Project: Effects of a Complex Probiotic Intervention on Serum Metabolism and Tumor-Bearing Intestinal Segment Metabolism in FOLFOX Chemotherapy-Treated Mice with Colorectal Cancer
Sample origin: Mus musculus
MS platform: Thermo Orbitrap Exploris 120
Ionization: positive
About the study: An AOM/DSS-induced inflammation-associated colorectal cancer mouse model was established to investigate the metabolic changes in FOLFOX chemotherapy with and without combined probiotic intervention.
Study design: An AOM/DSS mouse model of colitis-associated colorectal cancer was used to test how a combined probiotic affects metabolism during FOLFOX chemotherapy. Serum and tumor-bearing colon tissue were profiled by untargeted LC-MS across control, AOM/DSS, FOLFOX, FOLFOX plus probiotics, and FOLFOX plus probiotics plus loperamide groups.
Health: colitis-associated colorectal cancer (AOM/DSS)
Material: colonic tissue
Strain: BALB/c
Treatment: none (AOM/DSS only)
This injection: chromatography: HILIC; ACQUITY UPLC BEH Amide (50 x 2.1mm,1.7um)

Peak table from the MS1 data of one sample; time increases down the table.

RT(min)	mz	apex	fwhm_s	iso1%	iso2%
2.81	300.191	2.4e5	4	-	-
2.81	833.572	2.2e5	3	-	-
2.81	825.088	2.2e5	3	-	-
2.81	645.555	1.9e5	3	-	-
2.81	826.088	1.8e5	3	-	-
2.81	1012.110	1.8e5	3	99	-
2.81	708.058	1.7e5	3	-	-
2.81	887.594	1.7e5	3	-	-
2.81	129.021	1.5e5	3	-	-
2.81	271.007	1.5e5	4	-	-
2.81	638.565	1.5e5	3	89	-
2.81	458.033	1.4e5	3	-	-
2.81	129.139	1.4e5	14	-	-
2.81	397.021	1.3e5	5	-	-
2.81	399.036	1.1e5	5	-	-
2.81	163.969	1.0e5	8	-	-
2.82	762.079	4.7e5	3	73	34
2.82	388.535	4.5e5	4	-	-
2.82	583.544	3.3e5	3	-	-
2.82	521.037	2.7e5	4	-	-
2.82	762.581	2.1e5	3	74	-
2.82	949.601	1.9e5	3	-	-
2.82	1024.100	1.7e5	3	-	-
2.82	1039.076	1.2e5	3	-	-
2.82	174.160	1.1e5	12	-	-
2.82	142.086	1.1e5	11	-	-
2.83	413.997	2.0e6	6	9	-
2.83	523.047	1.4e6	6	-	-
2.83	648.056	1.2e6	5	36	-
2.83	148.004	1.0e6	9	-	-
2.83	539.020	9.6e5	6	-	-
2.83	664.030	6.1e5	5	-	-
2.83	168.043	5.3e5	3	-	-
2.83	789.047	4.9e5	5	32	-
2.83	207.079	4.7e5	3	-	-
2.83	160.097	4.4e5	11	-	-
2.83	524.036	2.9e5	5	-	-
2.83	719.549	2.8e5	4	-	-
2.83	593.534	2.7e5	5	-	-
2.83	899.083	2.6e5	4	-	-
2.83	541.017	2.0e5	5	-	-
2.83	711.063	1.8e5	3	-	-
2.83	906.073	1.8e5	3	-	-
2.83	666.027	1.7e5	5	-	-
2.83	781.057	1.7e5	5	-	-
2.83	586.048	1.5e5	4	-	-
2.83	719.052	1.5e5	4	64	-
2.83	836.577	1.4e5	3	-	-
2.83	128.126	1.1e5	11	-	-
2.84	398.020	1.9e6	7	22	24
2.84	83.060	1.9e6	15	-	-
2.84	189.018	1.6e6	10	11	15
2.84	314.032	1.5e6	7	18	20
2.84	398.033	1.4e6	7	-	-
2.84	120.048	1.3e6	11	-	-
2.84	102.037	4.5e5	11	-	-
2.84	152.070	3.4e5	13	-	-
2.84	525.033	2.6e5	6	-	-
2.84	460.528	1.9e5	5	-	-
2.84	406.009	1.7e5	5	-	-
2.84	174.112	1.5e5	3	-	-
2.86	204.995	1.8e6	10	-	-
2.86	273.006	7.7e5	7	15	20
2.86	288.983	6.8e5	8	-	-
2.86	314.136	4.9e5	3	-	-
2.86	670.034	1.8e5	3	-	-
2.86	686.010	1.8e5	3	-	-
2.86	811.024	1.7e5	3	-	-
2.86	156.102	1.5e5	12	-	-
2.86	130.159	1.5e5	18	-	-
2.86	560.984	1.4e5	3	-	-
2.86	186.043	1.2e5	16	-	-
2.86	273.018	1.2e5	6	-	-
2.86	328.055	1.2e5	3	-	-
2.87	104.071	1.6e6	3	-	-
2.87	493.130	6.5e5	3	-	-
2.87	97.076	5.4e5	13	-	-
2.87	243.101	4.6e5	3	-	-
2.87	420.002	3.5e5	5	28	32
2.87	435.976	3.2e5	4	-	-
2.87	420.016	3.0e5	5	-	-
2.87	143.118	2.7e5	3	-	-
2.87	561.000	1.4e5	3	-	-
2.87	263.061	1.2e5	5	-	-
2.87	156.113	1.2e5	22	-	-
2.87	451.953	1.1e5	5	-	-
2.87	158.154	1.1e5	14	-	-
2.88	269.161	1.9e6	4	12	-
2.88	265.070	4.4e5	3	-	-
2.88	294.988	3.0e5	5	-	-
2.88	200.077	1.9e5	3	-	-
2.88	241.103	1.6e5	3	-	-
2.88	145.108	1.6e5	14	-	-
2.88	371.265	1.5e5	12	-	-
2.88	390.085	1.4e5	3	-	-
2.88	219.097	1.2e5	5	-	-
2.89	310.965	5.3e5	5	-	-
2.89	120.111	2.5e5	5	-	-
2.89	326.939	1.8e5	5	-	-
2.89	295.000	1.7e5	5	-	-
2.89	222.059	1.7e5	4	-	-
2.89	457.958	1.6e5	4	-	-
2.89	287.052	1.5e5	3	-	-
2.89	185.021	1.5e5	10	-	-
2.89	158.996	1.4e5	6	-	-
2.89	441.982	1.3e5	4	-	-
2.89	392.966	1.1e5	4	-	-
2.90	169.986	9.3e5	6	-	-
2.90	278.117	6.3e5	5	-	-
2.90	185.960	5.5e5	8	-	-
2.90	229.994	4.0e5	6	-	-
2.90	245.972	3.5e5	7	-	-
2.90	332.956	2.1e5	5	-	-
2.90	395.942	1.5e5	3	-	-
2.90	316.982	1.5e5	5	-	-
2.90	289.973	1.3e5	3	-	-
2.90	304.996	1.2e5	5	-	-
2.90	347.007	1.1e5	6	-	-
2.91	162.112	6.2e5	3	-	-
2.91	106.086	5.7e5	3	-	-
2.91	121.099	4.1e5	7	-	-
2.91	316.187	2.7e5	4	-	-
2.91	327.972	1.5e5	7	-	-
2.91	223.031	1.4e5	3	-	-
2.91	387.983	1.3e5	3	-	-
2.91	87.066	1.2e5	6	-	-
2.91	139.018	1.1e5	9	-	-
2.91	274.187	1.1e5	3	-	-
2.92	119.118	1.8e6	6	7	-
2.92	141.066	7.5e5	3	-	-
2.92	184.003	5.9e5	7	-	-
2.92	168.025	5.1e5	8	-	-
2.92	419.107	4.9e5	3	-	-
2.92	180.978	4.2e5	8	-	-
2.92	98.071	3.9e5	8	-	-
2.92	164.109	3.9e5	6	-	-
2.92	182.081	2.8e5	3	-	-
2.92	101.107	2.7e5	9	-	-
2.92	240.003	2.3e5	7	-	-
2.92	180.102	2.0e5	6	-	-
2.92	186.076	1.2e5	3	-	-
2.93	276.180	1.7e6	3	-	-
2.93	309.138	2.8e5	6	-	-
2.93	247.004	2.7e5	6	-	-
2.93	322.990	1.9e5	3	-	-
2.93	311.997	1.5e5	5	-	-
2.93	142.976	1.4e5	6	-	-
2.93	123.040	1.1e5	6	-	-
2.93	338.965	1.1e5	7	-	-
2.95	318.191	4.0e5	5	-	-
2.95	297.991	3.0e5	6	-	-
2.95	265.052	2.5e5	8	-	-
2.95	223.041	2.3e5	7	-	-
2.95	287.117	2.1e5	4	-	-
2.95	123.941	1.2e5	6	-	-
2.96	85.030	1.7e6	3	-	-
2.96	246.145	8.8e5	3	-	-
2.96	85.028	8.6e5	3	-	-
2.96	220.043	6.5e5	3	-	-
2.96	144.102	6.4e5	3	-	-
2.96	255.065	5.4e5	3	-	-
2.96	100.113	5.3e5	2	-	-
2.96	274.049	4.9e5	5	-	-
2.96	313.057	2.7e5	3	-	-
2.96	121.108	2.4e5	9	-	-
2.96	526.431	2.2e5	3	-	-
2.96	200.103	2.2e5	5	-	-
2.96	206.027	2.1e5	8	-	-
2.96	97.991	1.5e5	10	-	-
2.97	226.105	1.5e6	3	-	-
2.97	198.061	1.4e6	3	-	-
2.97	145.049	1.2e6	3	-	-
2.97	214.039	1.1e6	3	-	-
2.97	239.087	1.0e6	3	-	-
2.97	85.028	7.6e5	4	-	-
2.97	134.117	6.9e5	6	-	-
2.97	216.072	5.7e5	3	-	-
2.97	307.044	2.8e5	3	-	-
2.97	222.055	2.5e5	3	-	-
2.97	318.021	2.5e5	3	-	-
2.97	168.051	2.2e5	10	-	-
2.97	540.447	2.0e5	3	-	-
2.97	570.458	1.9e5	4	-	-
2.97	202.784	1.8e5	3	-	-
2.98	323.039	3.6e5	3	-	-
2.98	262.979	3.4e5	6	-	-
2.98	200.175	1.7e5	14	-	-
2.98	281.030	1.5e5	7	-	-
2.98	197.139	1.5e5	6	-	-
2.98	160.045	1.2e5	4	-	-
2.99	245.124	1.6e6	5	-	-
2.99	201.934	4.2e5	5	-	-
2.99	120.108	4.1e5	14	-	-
2.99	360.955	3.8e5	3	-	-
2.99	329.032	2.3e5	5	-	-
2.99	458.932	1.7e5	2	-	-
3.00	141.066	1.8e6	3	-	-
3.00	242.079	1.2e6	4	-	-
3.00	120.096	4.3e5	8	-	-
3.00	169.097	2.3e5	5	-	-
